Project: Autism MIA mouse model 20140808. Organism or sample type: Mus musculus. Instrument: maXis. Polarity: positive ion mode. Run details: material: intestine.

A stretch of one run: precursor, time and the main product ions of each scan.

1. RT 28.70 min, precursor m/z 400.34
m/z 400.34 (1000) 339.22 (330) 357.22 (157) 377.76 (129) 275.16 (110) 367.20 (110) 180.05 (108) 331.23 (108) 378.25 (106) 261.16 (104) 276.34 (104) 379.75 (104) 256.87 (102) 280.92 (101) 136.93 (97) 303.89 (97) 305.61 (97) 340.22 (97) 206.97 (91) 313.20 (91) 379.25 (91) 386.75 (91) 137.03 (89) 239.76 (89) 400.27 (89) 93.07 (87) 154.17 (87) 221.96 (87)

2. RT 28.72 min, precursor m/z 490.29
m/z 490.29 (1000) 431.21 (488) 146.99 (299) 446.86 (254) 429.96 (221) 296.84 (213) 230.99 (209) 354.09 (209) 400.00 (205) 184.07 (193) 418.88 (193) 454.22 (188) 147.12 (184) 185.08 (184) 362.86 (184) 469.33 (184) 285.24 (176) 410.58 (176) 461.43 (176) 431.27 (172) 447.70 (172) 348.56 (168) 383.16 (168) 432.21 (168) 487.29 (160) 430.85 (156) 333.21 (152) 338.82 (152)

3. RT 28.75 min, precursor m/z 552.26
m/z 552.26 (1000) 411.27 (319) 435.69 (297) 548.86 (292) 374.60 (281) 159.31 (276) 501.39 (276) 299.10 (265) 501.51 (265) 288.03 (249) 449.00 (249) 418.82 (238) 502.13 (238) 140.56 (227) 392.14 (227) 424.16 (227) 147.08 (222) 447.16 (222) 476.85 (222) 549.28 (222) 92.54 (216) 498.63 (216) 437.14 (211) 479.22 (211) 508.22 (211) 296.56 (205) 483.80 (205) 550.23 (205)

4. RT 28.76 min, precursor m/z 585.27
m/z 253.13 (1000) 582.38 (625) 585.28 (506) 254.13 (434) 488.08 (375) 583.26 (375) 143.08 (368) 238.10 (342) 256.21 (329) 341.30 (316) 538.25 (316) 541.05 (316) 173.13 (309) 430.13 (309) 428.86 (303) 551.63 (303) 90.97 (296) 221.09 (296) 582.88 (290) 130.05 (283) 583.37 (283) 423.19 (276) 474.79 (276) 494.28 (276) 198.90 (270) 325.27 (270) 509.55 (250) 225.13 (243)

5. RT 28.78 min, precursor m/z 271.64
m/z 253.63 (1000) 262.64 (688) 184.08 (564) 240.10 (562) 138.53 (427) 271.65 (408) 129.53 (357) 234.63 (294) 157.54 (246) 267.17 (243) 225.62 (201) 229.99 (192) 58.21 (186) 151.53 (186) 235.13 (171) 247.57 (171) 181.05 (165) 269.95 (162) 158.55 (159) 186.94 (159) 253.13 (159) 263.14 (159) 194.10 (156) 233.90 (156) 241.61 (156) 143.08 (153) 209.95 (153) 262.00 (153)

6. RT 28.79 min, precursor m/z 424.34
m/z 424.34 (1000) 413.78 (882) 299.14 (809) 295.59 (555) 270.16 (545) 328.39 (509) 109.10 (491) 194.48 (491) 256.14 (491) 199.13 (455) 272.66 (455) 393.17 (455) 235.05 (446) 367.17 (446) 244.48 (436) 212.14 (427) 298.89 (427) 331.11 (427) 268.67 (418) 158.55 (409) 370.27 (409) 422.35 (409) 235.01 (400) 195.96 (391) 301.14 (391) 336.89 (391) 142.95 (382) 223.97 (382)

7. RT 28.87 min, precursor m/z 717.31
m/z 299.14 (1000) 575.50 (412) 243.70 (392) 431.18 (385) 480.62 (372) 577.53 (372) 575.57 (365) 266.25 (351) 514.27 (338) 137.16 (331) 585.28 (331) 252.27 (324) 264.31 (324) 427.24 (324) 507.09 (324) 237.22 (318) 558.72 (318) 300.15 (311) 149.73 (304) 264.26 (297) 264.38 (297) 393.68 (297) 68.91 (291) 133.98 (284) 184.08 (284) 717.53 (284) 183.98 (270) 686.90 (270)

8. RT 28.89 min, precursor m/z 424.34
m/z 424.34 (1000) 303.22 (442) 397.58 (412) 364.88 (406) 168.05 (364) 290.15 (358) 305.10 (358) 385.07 (352) 291.13 (339) 350.87 (333) 360.67 (333) 111.94 (327) 301.09 (321) 104.11 (303) 352.63 (303) 413.62 (303) 385.86 (285) 374.25 (279) 162.95 (273) 313.20 (273) 390.78 (273) 184.07 (267) 371.22 (267) 180.96 (260) 209.05 (260) 211.11 (260) 284.41 (260) 285.14 (260)

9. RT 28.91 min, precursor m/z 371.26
m/z 371.27 (1000) 367.55 (445) 305.13 (438) 316.75 (425) 357.40 (356) 371.17 (356) 169.79 (343) 340.36 (343) 342.04 (329) 170.13 (315) 155.08 (308) 321.01 (308) 336.21 (308) 170.98 (301) 306.87 (301) 347.14 (301) 347.54 (294) 358.62 (294) 264.27 (288) 284.28 (281) 323.10 (281) 345.88 (281) 348.69 (281) 305.16 (274) 322.45 (274) 200.09 (267) 211.21 (267) 283.25 (267)

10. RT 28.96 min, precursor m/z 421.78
m/z 371.26 (1000) 299.14 (843) 380.31 (753) 304.85 (730) 320.11 (697) 306.90 (674) 178.08 (663) 227.12 (641) 360.37 (629) 398.11 (629) 317.61 (618) 397.08 (618) 401.29 (618) 378.03 (607) 408.77 (607) 364.90 (596) 313.23 (584) 417.29 (584) 377.26 (573) 399.76 (573) 405.03 (573) 257.12 (562) 409.12 (528) 205.20 (517) 320.61 (517) 330.62 (517) 122.03 (506) 314.23 (506)

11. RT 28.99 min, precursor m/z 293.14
m/z 260.91 (1000) 269.91 (585) 244.91 (504) 231.88 (487) 275.13 (450) 254.92 (432) 231.42 (406) 234.95 (387) 184.07 (378) 216.01 (378) 262.63 (378) 170.97 (369) 202.02 (369) 270.43 (369) 136.08 (360) 194.91 (351) 202.83 (342) 211.09 (324) 231.10 (306) 255.92 (306) 210.97 (288) 257.97 (288) 196.02 (279) 263.14 (270) 112.99 (198) 274.70 (171) 123.09 (144) 134.94 (90)

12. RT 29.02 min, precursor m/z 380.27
m/z 285.13 (1000) 293.14 (835) 251.17 (688) 226.11 (670) 293.65 (633) 146.09 (587) 342.16 (560) 355.14 (560) 359.11 (550) 313.60 (542) 348.12 (514) 279.91 (504) 327.08 (504) 362.12 (504) 267.61 (486) 219.60 (477) 363.65 (477) 300.15 (440) 306.17 (440) 325.14 (440) 294.64 (431) 366.77 (431) 253.14 (422) 362.86 (422) 258.14 (413) 269.93 (413) 119.08 (404) 176.95 (404)

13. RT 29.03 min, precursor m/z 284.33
m/z 284.33 (1000) 260.91 (164) 274.63 (102) 257.68 (85) 271.43 (84) 125.00 (81) 129.53 (81) 138.53 (81) 261.91 (76) 162.95 (75) 234.96 (74) 236.90 (71) 261.51 (71) 122.06 (68) 154.95 (68) 163.94 (68) 263.64 (68) 165.52 (67) 236.02 (67) 243.11 (67) 53.50 (66) 195.91 (66) 215.11 (66) 168.98 (65) 269.91 (65) 239.94 (63) 228.07 (61) 270.91 (61)

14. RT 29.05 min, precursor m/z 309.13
m/z 309.13 (1000) 114.10 (141) 223.93 (134) 114.03 (125) 133.10 (123) 211.64 (119) 283.61 (119) 121.11 (117) 269.64 (117) 208.15 (110) 209.07 (110) 267.01 (110) 268.88 (110) 136.93 (106) 227.93 (106) 160.05 (104) 215.92 (104) 276.91 (104) 179.10 (100) 241.91 (100) 252.13 (100) 260.63 (100) 299.91 (100) 238.94 (97) 256.23 (97) 123.83 (95) 218.00 (95) 260.14 (95)

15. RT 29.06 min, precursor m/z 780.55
m/z 184.07 (1000) 309.12 (860) 321.12 (538) 780.53 (532) 475.17 (446) 497.14 (398) 299.14 (382) 780.55 (360) 607.25 (306) 146.98 (301) 780.57 (296) 312.00 (290) 80.21 (280) 295.14 (280) 627.23 (274) 355.27 (269) 665.26 (269) 582.30 (263) 605.78 (253) 778.89 (247) 688.21 (242) 226.94 (237) 607.30 (237) 279.11 (231) 495.26 (231) 642.23 (226) 746.64 (226) 449.14 (220)

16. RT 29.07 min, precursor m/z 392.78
m/z 371.27 (1000) 381.27 (487) 371.77 (460) 380.77 (423) 317.01 (344) 252.64 (339) 389.28 (328) 362.81 (323) 183.04 (312) 248.65 (307) 154.95 (296) 192.89 (286) 371.35 (286) 171.08 (275) 136.93 (270) 243.63 (270) 257.65 (265) 242.12 (254) 327.72 (254) 374.63 (254) 333.02 (249) 362.79 (249) 370.27 (249) 244.14 (238) 264.27 (238) 320.91 (238) 333.37 (238) 76.74 (233)

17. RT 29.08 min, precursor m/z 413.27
m/z 339.22 (1000) 357.23 (811) 380.27 (805) 337.20 (674) 321.20 (609) 125.00 (491) 371.76 (373) 410.56 (373) 346.99 (349) 353.19 (331) 272.15 (320) 369.91 (320) 266.66 (314) 273.11 (314) 391.79 (314) 370.89 (308) 371.38 (308) 393.00 (296) 413.27 (296) 163.02 (284) 189.51 (284) 370.06 (284) 393.76 (284) 398.13 (284) 253.15 (278) 355.24 (278) 411.75 (278) 301.02 (272)

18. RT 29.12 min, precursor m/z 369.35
m/z 315.25 (1000) 367.15 (983) 124.06 (951) 318.89 (951) 324.25 (951) 314.75 (935) 299.11 (885) 305.60 (869) 339.24 (869) 351.14 (853) 312.86 (836) 356.27 (836) 362.24 (836) 324.76 (771) 367.20 (771) 362.27 (754) 306.74 (738) 268.27 (721) 154.94 (688) 277.88 (688) 184.07 (656) 310.65 (656) 153.09 (639) 201.85 (639) 332.91 (639) 279.57 (623) 334.75 (623) 367.36 (623)

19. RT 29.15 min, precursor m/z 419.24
m/z 419.24 (1000) 325.09 (713) 299.13 (606) 380.27 (495) 180.96 (479) 321.22 (426) 388.27 (356) 387.04 (351) 339.16 (346) 339.22 (340) 257.67 (335) 407.87 (330) 324.33 (324) 357.83 (319) 399.76 (319) 406.13 (319) 394.85 (298) 269.10 (292) 407.99 (292) 258.04 (287) 277.62 (282) 345.11 (282) 260.89 (277) 367.18 (277) 344.16 (271) 355.19 (271) 408.29 (271) 89.37 (266)

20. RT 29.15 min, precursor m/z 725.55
m/z 725.54 (1000) 490.44 (522) 696.15 (522) 542.55 (469) 667.53 (460) 125.00 (442) 542.51 (442) 164.01 (407) 617.64 (389) 133.10 (372) 691.01 (372) 147.11 (363) 540.53 (363) 685.64 (354) 611.38 (345) 699.40 (345) 642.02 (336) 204.09 (327) 501.05 (327) 591.85 (327) 543.37 (319) 703.41 (301) 264.27 (292) 366.14 (292) 364.28 (283) 384.24 (283) 634.71 (283) 682.68 (283)

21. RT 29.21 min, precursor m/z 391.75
m/z 371.26 (1000) 371.76 (625) 380.27 (553) 380.28 (523) 380.77 (498) 327.23 (285) 190.07 (264) 380.36 (251) 339.89 (238) 301.89 (234) 390.21 (226) 280.39 (221) 295.06 (221) 376.18 (221) 162.94 (208) 372.26 (208) 234.63 (204) 248.21 (204) 267.11 (204) 352.14 (204) 357.87 (204) 381.28 (204) 298.08 (200) 307.20 (200) 266.26 (196) 271.92 (196) 110.09 (192) 180.96 (187)

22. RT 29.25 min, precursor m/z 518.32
m/z 184.08 (1000) 441.16 (230) 411.41 (223) 481.05 (219) 518.32 (216) 375.83 (204) 380.26 (204) 516.71 (197) 109.56 (193) 368.73 (193) 512.02 (186) 166.07 (182) 411.59 (178) 484.69 (178) 248.96 (171) 357.05 (167) 445.85 (167) 485.25 (167) 261.67 (164) 394.27 (164) 488.81 (164) 72.85 (160) 185.08 (160) 409.12 (160) 334.44 (156) 500.35 (156) 467.60 (152) 493.35 (149)

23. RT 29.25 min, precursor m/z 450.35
m/z 399.78 (1000) 395.29 (714) 450.35 (714) 448.24 (696) 430.72 (625) 364.65 (571) 159.37 (527) 376.06 (518) 407.10 (509) 223.10 (500) 300.15 (500) 238.22 (482) 312.22 (473) 268.09 (464) 408.79 (455) 447.29 (428) 409.27 (420) 163.10 (411) 400.27 (411) 368.00 (402) 429.50 (402) 430.30 (402) 434.26 (402) 358.23 (393) 359.87 (393) 370.33 (393) 447.26 (393) 443.20 (384)

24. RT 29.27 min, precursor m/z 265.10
m/z 265.10 (1000) 189.42 (578) 212.23 (509) 252.15 (509) 221.16 (500) 244.93 (491) 136.93 (457) 236.12 (457) 243.90 (457) 261.64 (457) 194.14 (448) 165.17 (440) 202.88 (414) 51.61 (405) 166.94 (405) 250.25 (396) 226.94 (388) 171.04 (371) 223.65 (371) 100.48 (362) 241.93 (362) 252.13 (362) 162.95 (336) 181.91 (336) 215.97 (336) 62.04 (328) 246.44 (328) 165.09 (310)

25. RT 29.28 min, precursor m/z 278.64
m/z 278.64 (1000) 269.63 (608) 120.52 (409) 240.10 (380) 275.58 (374) 236.95 (357) 215.11 (351) 212.92 (339) 173.56 (333) 220.94 (322) 251.62 (316) 100.99 (310) 184.09 (304) 232.12 (298) 162.95 (292) 222.42 (292) 180.96 (287) 257.94 (281) 263.90 (281) 151.07 (275) 184.93 (275) 208.10 (275) 157.54 (269) 206.90 (269) 247.15 (269) 257.13 (257) 278.91 (257) 254.43 (251)

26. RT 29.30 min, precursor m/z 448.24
m/z 448.25 (1000) 405.20 (800) 419.18 (558) 333.11 (492) 401.10 (492) 232.14 (483) 370.86 (483) 396.57 (475) 272.15 (458) 255.00 (450) 339.24 (450) 124.57 (442) 280.66 (442) 300.39 (442) 332.04 (433) 46.93 (417) 226.14 (417) 324.66 (417) 405.15 (417) 448.36 (408) 241.49 (400) 301.20 (400) 327.73 (400) 365.14 (400) 411.29 (392) 251.13 (383) 437.17 (383) 399.77 (367)

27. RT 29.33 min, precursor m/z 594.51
m/z 594.52 (1000) 440.14 (567) 361.78 (496) 354.07 (487) 549.68 (450) 553.25 (441) 561.35 (432) 575.11 (432) 116.55 (423) 529.83 (423) 339.29 (414) 561.24 (387) 193.20 (369) 569.81 (360) 60.73 (351) 585.28 (351) 592.27 (351) 61.76 (342) 369.37 (342) 410.95 (333) 580.35 (333) 594.90 (333) 492.11 (324) 465.22 (306) 124.99 (288) 483.23 (288) 546.30 (288) 368.07 (279)

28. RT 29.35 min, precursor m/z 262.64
m/z 262.64 (1000) 138.52 (371) 133.98 (343) 157.54 (343) 203.08 (343) 147.54 (314) 217.98 (314) 241.62 (314) 218.95 (309) 219.93 (297) 254.13 (297) 158.02 (286) 151.53 (274) 200.96 (274) 164.96 (269) 244.95 (269) 135.08 (263) 213.00 (257) 225.16 (257) 256.15 (257) 261.13 (257) 255.95 (240) 219.09 (234) 236.96 (229) 262.73 (223) 180.64 (217) 184.08 (206) 124.99 (200)

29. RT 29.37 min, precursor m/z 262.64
m/z 262.64 (1000) 129.52 (442) 157.54 (422) 253.63 (395) 136.93 (263) 205.57 (252) 138.53 (248) 238.69 (244) 230.93 (236) 188.81 (233) 262.79 (233) 104.10 (221) 245.65 (221) 252.57 (217) 198.96 (213) 104.13 (209) 184.07 (205) 238.94 (205) 148.53 (198) 151.86 (198) 168.04 (198) 240.93 (198) 70.77 (194) 112.99 (194) 118.92 (194) 207.95 (190) 192.60 (182) 138.03 (178)

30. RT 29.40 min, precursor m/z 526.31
m/z 341.30 (1000) 526.32 (697) 506.26 (627) 354.30 (605) 339.29 (549) 524.80 (542) 505.71 (458) 477.56 (437) 524.29 (408) 242.05 (387) 421.29 (387) 340.30 (373) 352.28 (359) 422.27 (359) 446.78 (359) 165.17 (352) 173.02 (345) 506.23 (345) 106.05 (331) 399.77 (331) 348.21 (324) 387.29 (324) 504.71 (310) 360.69 (303) 166.09 (296) 382.27 (289) 61.46 (282) 265.25 (282)

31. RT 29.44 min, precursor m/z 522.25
m/z 522.26 (1000) 341.31 (919) 520.27 (794) 479.22 (625) 478.82 (554) 449.07 (544) 343.10 (509) 437.85 (500) 483.59 (491) 454.07 (473) 462.78 (473) 453.54 (464) 519.34 (464) 125.13 (447) 338.29 (447) 421.27 (447) 464.84 (447) 62.85 (438) 155.01 (438) 184.08 (438) 409.50 (438) 427.34 (428) 416.26 (420) 349.65 (411) 407.17 (411) 507.48 (411) 351.11 (402) 135.12 (384)

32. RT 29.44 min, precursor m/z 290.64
m/z 290.64 (1000) 79.54 (236) 166.54 (214) 263.64 (214) 259.66 (207) 171.01 (203) 253.62 (199) 255.63 (199) 288.26 (199) 222.95 (196) 132.02 (188) 166.94 (188) 268.62 (188) 244.94 (184) 261.61 (184) 138.53 (181) 264.65 (181) 183.03 (177) 271.19 (177) 212.17 (170) 139.04 (166) 224.07 (166) 279.09 (166) 269.13 (162) 275.16 (162) 279.13 (159) 205.11 (155) 256.92 (155)

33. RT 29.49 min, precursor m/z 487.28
m/z 431.22 (1000) 428.85 (619) 477.20 (450) 419.17 (431) 89.31 (394) 269.62 (381) 464.76 (369) 319.13 (356) 464.25 (350) 390.26 (344) 458.52 (337) 280.13 (331) 420.19 (331) 192.18 (319) 350.88 (319) 394.71 (319) 141.08 (312) 423.24 (312) 285.24 (300) 433.59 (300) 104.11 (294) 314.88 (294) 323.78 (294) 464.86 (294) 177.00 (275) 180.96 (275) 432.26 (275) 438.80 (275)

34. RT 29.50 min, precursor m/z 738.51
m/z 184.07 (1000) 734.55 (503) 738.49 (483) 622.41 (435) 738.54 (401) 516.77 (354) 738.42 (333) 601.52 (326) 680.45 (320) 688.37 (306) 714.28 (299) 330.29 (292) 418.18 (292) 606.53 (292) 575.53 (286) 601.58 (286) 710.78 (286) 185.14 (279) 399.63 (279) 649.21 (279) 171.12 (272) 349.06 (272) 385.15 (272) 558.49 (272) 599.48 (272) 135.12 (265) 440.19 (265) 597.48 (265)

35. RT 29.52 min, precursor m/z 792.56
m/z 184.08 (1000) 788.61 (345) 789.61 (294) 542.49 (218) 95.09 (214) 183.52 (214) 553.04 (206) 661.19 (206) 709.35 (187) 723.55 (187) 239.24 (179) 790.60 (179) 185.08 (175) 105.11 (171) 725.53 (167) 542.54 (163) 658.98 (163) 792.54 (159) 792.62 (159) 159.93 (155) 788.16 (155) 788.52 (155) 164.00 (151) 285.13 (151) 468.30 (151) 609.23 (139) 642.80 (139) 646.92 (139)

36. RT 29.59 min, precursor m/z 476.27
m/z 335.25 (1000) 132.09 (569) 387.14 (542) 451.17 (472) 278.09 (410) 424.79 (410) 358.15 (396) 412.83 (382) 425.83 (382) 237.10 (347) 337.26 (347) 434.52 (347) 107.09 (340) 251.04 (340) 366.81 (340) 391.17 (333) 453.20 (333) 163.15 (326) 332.21 (319) 351.14 (319) 397.14 (319) 447.07 (319) 398.99 (312) 364.13 (306) 114.05 (299) 152.08 (299) 299.09 (299) 435.23 (299)

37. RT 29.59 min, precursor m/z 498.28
m/z 498.27 (1000) 359.26 (669) 481.26 (669) 480.28 (608) 498.39 (531) 351.09 (438) 157.10 (423) 184.08 (423) 414.96 (423) 143.08 (415) 157.97 (408) 471.22 (408) 342.04 (392) 370.26 (392) 313.20 (377) 326.62 (377) 389.48 (377) 416.24 (377) 488.22 (377) 112.07 (362) 217.15 (354) 425.33 (354) 452.80 (354) 496.56 (346) 313.29 (338) 331.66 (338) 337.62 (338) 176.16 (331)

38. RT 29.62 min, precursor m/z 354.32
m/z 184.07 (1000) 264.27 (503) 318.87 (356) 75.07 (339) 123.11 (339) 336.88 (339) 320.63 (322) 69.46 (316) 288.90 (316) 302.19 (305) 315.07 (305) 256.27 (294) 274.08 (294) 178.10 (288) 343.34 (288) 172.99 (282) 286.93 (282) 333.29 (282) 185.07 (277) 81.51 (271) 125.00 (271) 333.24 (271) 266.27 (266) 121.10 (260) 124.41 (260) 224.51 (254) 257.25 (249) 278.61 (249)

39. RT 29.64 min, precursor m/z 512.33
m/z 184.07 (1000) 512.33 (757) 400.64 (399) 461.21 (378) 299.19 (358) 373.41 (358) 380.56 (358) 489.24 (351) 369.32 (344) 467.48 (344) 392.85 (338) 358.93 (324) 454.69 (324) 468.02 (318) 135.00 (311) 400.33 (311) 371.26 (291) 392.81 (291) 443.28 (291) 484.14 (291) 477.34 (284) 335.66 (277) 477.37 (277) 489.94 (277) 391.24 (263) 501.56 (263) 233.04 (257) 264.23 (257)

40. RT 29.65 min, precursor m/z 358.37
m/z 358.37 (1000) 80.47 (168) 192.64 (156) 326.62 (156) 341.38 (156) 338.68 (151) 97.46 (148) 324.98 (145) 307.41 (142) 286.88 (137) 323.90 (134) 338.91 (134) 205.09 (131) 335.93 (131) 167.09 (129) 328.13 (129) 341.35 (126) 358.16 (126) 175.15 (123) 273.87 (123) 302.14 (123) 358.43 (120) 294.13 (117) 107.09 (112) 137.04 (112) 248.11 (112) 322.86 (112) 307.23 (109)

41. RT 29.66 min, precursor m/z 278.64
m/z 278.64 (1000) 184.07 (509) 138.53 (396) 257.11 (288) 112.99 (250) 240.10 (238) 136.93 (221) 154.94 (198) 127.60 (189) 142.65 (189) 241.11 (189) 236.95 (186) 278.75 (174) 225.60 (172) 250.64 (172) 139.03 (169) 149.54 (169) 208.11 (163) 226.48 (160) 236.07 (157) 240.14 (157) 61.30 (154) 125.00 (154) 157.53 (154) 174.99 (151) 234.95 (151) 231.12 (148) 257.62 (145)

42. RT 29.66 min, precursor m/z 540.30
m/z 540.31 (1000) 184.07 (993) 498.50 (304) 498.51 (304) 481.23 (268) 357.14 (232) 316.10 (217) 540.41 (203) 503.89 (199) 336.08 (196) 532.77 (196) 520.29 (192) 522.36 (185) 507.50 (181) 122.25 (177) 442.58 (177) 482.24 (177) 498.99 (174) 102.06 (170) 332.86 (170) 467.78 (170) 46.23 (167) 146.98 (167) 411.12 (167) 145.51 (163) 314.85 (163) 394.68 (163) 461.00 (163)

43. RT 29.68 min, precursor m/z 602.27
m/z 602.28 (1000) 341.31 (345) 337.20 (332) 272.01 (323) 155.02 (258) 336.26 (249) 213.07 (231) 391.20 (231) 349.17 (218) 447.77 (214) 159.13 (205) 513.10 (205) 335.18 (201) 352.47 (201) 526.98 (201) 558.53 (201) 384.31 (197) 487.33 (197) 98.99 (192) 405.24 (192) 561.69 (192) 135.12 (188) 587.27 (188) 317.17 (183) 592.33 (183) 602.36 (183) 104.10 (179) 177.61 (179)

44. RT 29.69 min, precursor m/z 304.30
m/z 304.30 (1000) 257.06 (541) 263.91 (516) 280.56 (476) 262.63 (468) 136.93 (436) 159.10 (419) 260.91 (419) 153.60 (411) 72.87 (403) 62.55 (395) 171.95 (387) 267.17 (379) 283.72 (379) 293.02 (379) 91.05 (355) 213.24 (355) 118.92 (347) 292.65 (347) 123.05 (339) 271.18 (339) 216.91 (323) 253.14 (314) 221.15 (306) 241.03 (306) 285.14 (298) 299.12 (298) 163.95 (282)

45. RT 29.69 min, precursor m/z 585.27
m/z 345.15 (1000) 585.28 (845) 253.13 (605) 254.15 (514) 135.72 (437) 384.84 (437) 560.80 (430) 346.16 (401) 170.09 (394) 519.47 (373) 568.36 (373) 585.25 (373) 560.88 (359) 564.53 (359) 223.13 (352) 242.13 (352) 472.17 (352) 238.11 (345) 303.63 (331) 425.64 (331) 253.17 (324) 285.13 (324) 184.07 (317) 240.10 (317) 419.74 (317) 419.78 (317) 291.85 (310) 382.28 (296)

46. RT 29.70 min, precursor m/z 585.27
m/z 253.13 (1000) 345.14 (546) 254.13 (529) 585.26 (512) 583.26 (360) 266.12 (349) 537.27 (337) 495.56 (314) 346.00 (308) 425.01 (302) 523.25 (297) 452.23 (291) 569.24 (285) 269.13 (279) 346.15 (262) 455.22 (262) 547.67 (262) 254.17 (256) 268.21 (256) 480.20 (256) 238.11 (244) 240.22 (244) 241.13 (244) 518.30 (244) 545.76 (244) 241.09 (238) 285.12 (238) 511.71 (238)

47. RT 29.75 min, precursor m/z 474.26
m/z 474.26 (1000) 217.16 (281) 262.90 (281) 399.03 (272) 404.36 (272) 462.74 (252) 330.87 (248) 413.79 (248) 151.15 (243) 322.69 (243) 374.92 (243) 410.17 (238) 426.93 (238) 127.26 (233) 312.61 (228) 339.59 (228) 311.25 (219) 391.77 (219) 474.10 (219) 107.08 (209) 163.16 (204) 263.58 (204) 212.21 (199) 357.86 (199) 374.33 (199) 431.20 (199) 153.12 (194) 203.93 (194)

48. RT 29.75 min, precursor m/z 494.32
m/z 184.07 (1000) 494.31 (620) 184.10 (458) 399.60 (333) 467.11 (328) 457.59 (318) 469.77 (302) 219.17 (286) 154.94 (271) 53.09 (250) 211.97 (250) 491.26 (250) 215.14 (240) 492.19 (240) 278.63 (234) 350.33 (234) 392.52 (234) 403.90 (234) 466.12 (234) 313.27 (219) 75.92 (214) 97.01 (214) 135.12 (214) 163.94 (214) 258.10 (214) 399.76 (208) 448.37 (208) 483.70 (208)

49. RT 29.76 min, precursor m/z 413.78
m/z 339.22 (1000) 321.21 (411) 340.23 (391) 357.23 (382) 319.20 (377) 371.26 (357) 159.07 (314) 337.21 (314) 358.23 (314) 328.88 (304) 401.82 (300) 163.02 (295) 391.75 (295) 169.91 (285) 289.65 (280) 181.03 (271) 184.06 (261) 413.77 (261) 158.00 (256) 198.97 (256) 371.76 (256) 224.10 (251) 122.78 (246) 181.90 (246) 205.92 (237) 283.26 (237) 323.36 (237) 94.07 (232)

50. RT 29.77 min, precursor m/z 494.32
m/z 184.07 (1000) 494.32 (268) 311.26 (173) 125.00 (144) 183.99 (106) 443.17 (92) 235.95 (89) 428.28 (89) 91.06 (84) 437.92 (80) 476.29 (80) 324.81 (78) 258.15 (77) 282.62 (75) 90.76 (74) 401.82 (74) 425.07 (72) 478.35 (71) 409.29 (69) 422.73 (69) 494.40 (69) 494.01 (68) 333.91 (66) 341.21 (66) 427.25 (66) 121.10 (64) 134.41 (64) 218.89 (64)

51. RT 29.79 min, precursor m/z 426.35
m/z 371.26 (1000) 426.35 (1000) 386.79 (973) 396.56 (905) 337.22 (865) 239.53 (851) 252.61 (851) 380.50 (757) 395.90 (730) 197.08 (703) 261.01 (703) 136.92 (689) 413.54 (676) 212.17 (662) 335.19 (662) 283.97 (649) 223.97 (635) 200.19 (595) 261.91 (595) 214.92 (581) 367.29 (581) 389.85 (568) 184.07 (554) 295.71 (541) 354.91 (541) 387.16 (541) 410.54 (541) 353.07 (527)
